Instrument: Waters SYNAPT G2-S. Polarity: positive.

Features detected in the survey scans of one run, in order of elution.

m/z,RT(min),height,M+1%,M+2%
193.118,11.72,2.3e2,-,-
271.167,11.72,2.3e2,-,-
247.169,11.72,2.0e2,-,-
564.354,11.72,1.8e2,-,-
133.096,11.75,3.9e2,-,-
818.398,11.75,3.7e2,42,-
145.095,11.75,2.3e2,-,-
190.103,11.75,2.1e2,-,-
213.108,11.75,2.0e2,-,-
261.132,11.75,1.2e2,-,-
429.303,11.77,4.2e2,-,-
312.325,11.77,3.5e2,-,-
135.111,11.77,3.4e2,-,-
265.178,11.77,2.3e2,-,-
143.976,11.77,2.0e2,-,-
83.078,11.77,1.8e2,-,-
237.073,11.77,1.6e2,-,-
231.136,11.77,1.5e2,-,-
70.058,11.77,1.3e2,-,-
241.213,11.79,4.0e2,-,-
605.370,11.79,2.9e2,-,-
341.200,11.79,2.7e2,-,-
425.273,11.79,2.1e2,-,-
468.798,11.81,4.1e2,-,-
332.333,11.81,3.6e2,-,-
149.076,11.81,3.6e2,-,-
180.119,11.81,2.5e2,-,-
359.172,11.81,2.3e2,-,-
251.090,11.85,3.0e2,-,-
335.222,11.85,2.8e2,-,-
169.140,11.85,2.5e2,-,-
556.474,11.85,1.5e2,-,-
832.531,11.88,4.4e2,-,-
154.091,11.88,1.9e2,-,-
113.054,11.88,1.4e2,-,-
869.483,11.91,3.9e2,-,-
787.498,11.91,3.2e2,-,-
109.095,11.91,3.0e2,-,-
213.144,11.91,2.7e2,-,-
460.207,11.91,1.9e2,-,-
637.493,11.91,1.6e2,-,-
282.278,11.94,3.8e2,-,-
137.959,11.94,2.2e2,-,-
480.283,11.94,2.1e2,-,-
131.080,11.94,2.0e2,-,-
121.094,11.94,1.9e2,-,-
170.093,11.94,1.6e2,-,-
263.237,11.98,3.7e2,-,-
512.297,11.98,3.5e2,-,-
178.092,12.01,4.0e2,-,-
114.096,12.01,4.0e2,-,-
628.409,12.01,3.2e2,-,-
271.153,12.06,2.3e2,-,-
315.182,12.06,1.9e2,-,-
453.218,12.06,1.7e2,-,-
354.292,12.06,1.6e2,-,-
507.196,12.11,2.0e2,-,-
507.208,12.13,4.4e2,-,-
135.074,12.13,4.4e2,-,-
237.218,12.13,3.2e2,-,-
177.159,12.13,2.8e2,-,-
595.307,12.13,2.6e2,-,-
550.452,12.13,2.4e2,-,-
119.080,12.13,2.4e2,-,-
599.464,12.13,2.4e2,-,-
219.207,12.13,2.2e2,-,-
590.296,12.15,2.4e2,-,-
523.486,12.15,1.8e2,-,-
105.063,12.18,3.0e2,-,-
381.088,12.18,2.9e2,-,-
175.092,12.18,2.7e2,-,-
279.230,12.18,2.4e2,-,-
150.061,12.18,2.1e2,-,-
313.215,12.18,1.6e2,-,-
848.561,12.20,3.5e2,-,-
251.200,12.20,2.8e2,-,-
223.203,12.20,2.4e2,-,-
81.062,12.20,2.2e2,-,-
143.975,12.20,1.8e2,-,-
508.398,12.23,3.0e2,-,-
132.050,12.23,2.7e2,-,-
192.143,12.23,2.3e2,-,-
135.109,12.23,2.1e2,-,-
381.183,12.23,2.0e2,-,-
824.353,12.28,3.5e2,-,-
840.322,12.28,3.5e2,-,-
356.300,12.28,3.0e2,-,-
139.117,12.28,2.9e2,-,-
312.328,12.28,2.7e2,-,-
554.487,12.28,2.6e2,-,-
341.198,12.28,2.2e2,-,-
114.085,12.28,2.1e2,-,-
205.099,12.28,2.0e2,-,-
273.221,12.28,1.9e2,-,-
705.531,12.29,4.1e2,-,-
823.347,12.29,3.8e2,-,-
767.478,12.29,3.3e2,-,-
373.191,12.29,2.9e2,-,-
107.079,12.29,2.7e2,-,-
138.061,12.29,2.1e2,-,-
691.514,12.29,1.9e2,-,-
137.089,12.29,1.5e2,-,-
229.156,12.30,2.0e2,-,-
259.168,12.30,1.9e2,-,-
427.313,12.30,1.8e2,-,-
152.096,12.30,1.6e2,-,-
685.497,12.31,4.0e2,-,-
178.103,12.31,2.9e2,-,-
435.208,12.31,2.4e2,-,-
751.511,12.31,2.2e2,-,-
95.053,12.31,2.1e2,-,-
823.356,12.33,4.2e2,-,-
663.453,12.33,4.2e2,-,-
237.182,12.33,3.8e2,-,-
378.265,12.33,3.7e2,-,-
723.452,12.33,3.7e2,-,-
217.192,12.33,2.7e2,-,-
176.113,12.33,2.5e2,-,-
121.069,12.33,2.2e2,-,-
193.104,12.33,1.9e2,-,-
174.084,12.33,1.8e2,-,-
147.111,12.33,1.3e2,-,-
457.306,12.34,3.0e2,-,-
167.087,12.34,2.9e2,-,-
295.189,12.34,2.9e2,-,-
295.203,12.34,2.7e2,-,-
233.149,12.34,2.6e2,-,-
214.249,12.34,2.2e2,-,-
723.466,12.37,4.0e2,-,-
618.167,12.37,3.7e2,-,-
579.353,12.37,3.0e2,-,-
281.100,12.37,2.6e2,-,-
247.167,12.37,1.8e2,-,-
597.441,12.40,4.3e2,-,-
593.366,12.40,2.9e2,-,-
305.248,12.40,1.5e2,-,-
752.625,12.43,2.5e2,-,-
229.141,12.43,2.2e2,-,-
146.974,12.43,1.8e2,-,-
313.236,12.43,1.4e2,-,-
743.467,12.48,3.7e2,-,-
668.648,12.48,3.4e2,-,-
85.069,12.48,3.3e2,-,-
397.277,12.48,2.4e2,-,-
114.086,12.48,2.4e2,-,-
135.060,12.50,3.5e2,-,-
281.247,12.50,3.5e2,-,-
123.110,12.50,3.2e2,-,-
561.248,12.50,2.4e2,-,-
169.103,12.50,2.0e2,-,-
251.199,12.50,1.6e2,-,-
108.049,12.51,2.7e2,-,-
219.133,12.51,2.7e2,-,-
371.190,12.51,2.6e2,-,-
271.094,12.51,2.4e2,-,-
661.432,12.51,2.4e2,-,-
370.316,12.51,2.2e2,-,-
312.328,12.51,2.1e2,-,-
131.079,12.51,2.0e2,-,-
152.077,12.51,1.8e2,-,-
173.128,12.52,4.1e2,-,-
70.058,12.52,3.6e2,-,-
301.143,12.52,3.4e2,-,-
105.063,12.52,3.3e2,-,-
311.221,12.52,3.3e2,-,-
371.232,12.52,3.1e2,-,-
139.080,12.52,2.1e2,-,-
551.349,12.52,1.7e2,-,-
147.086,12.52,1.5e2,-,-
611.376,12.53,3.9e2,-,-
635.473,12.53,3.2e2,-,-
557.429,12.53,1.8e2,-,-
219.171,12.54,3.6e2,-,-
702.517,12.54,2.8e2,-,-
107.054,12.54,2.6e2,-,-
497.336,12.54,2.4e2,-,-
121.094,12.54,2.1e2,-,-
567.345,12.55,3.4e2,-,-
193.140,12.55,2.6e2,-,-
219.208,12.55,2.1e2,-,-
133.081,12.55,1.8e2,-,-
573.376,12.56,4.4e2,-,-
457.302,12.56,4.0e2,-,-
482.388,12.56,3.6e2,-,-
299.200,12.56,3.5e2,-,-
617.404,12.56,2.7e2,-,-
341.200,12.56,2.5e2,-,-
149.127,12.56,2.3e2,-,-
146.065,12.56,1.5e2,-,-
669.645,12.57,3.6e2,-,-
163.143,12.57,2.8e2,-,-
166.092,12.57,2.5e2,-,-
165.072,12.57,2.4e2,-,-
115.048,12.59,3.3e2,-,-
523.318,12.59,2.9e2,-,-
271.152,12.59,2.4e2,-,-
255.230,12.59,2.3e2,-,-
113.053,12.59,2.2e2,-,-
568.344,12.59,1.8e2,-,-
507.340,12.61,4.1e2,-,-
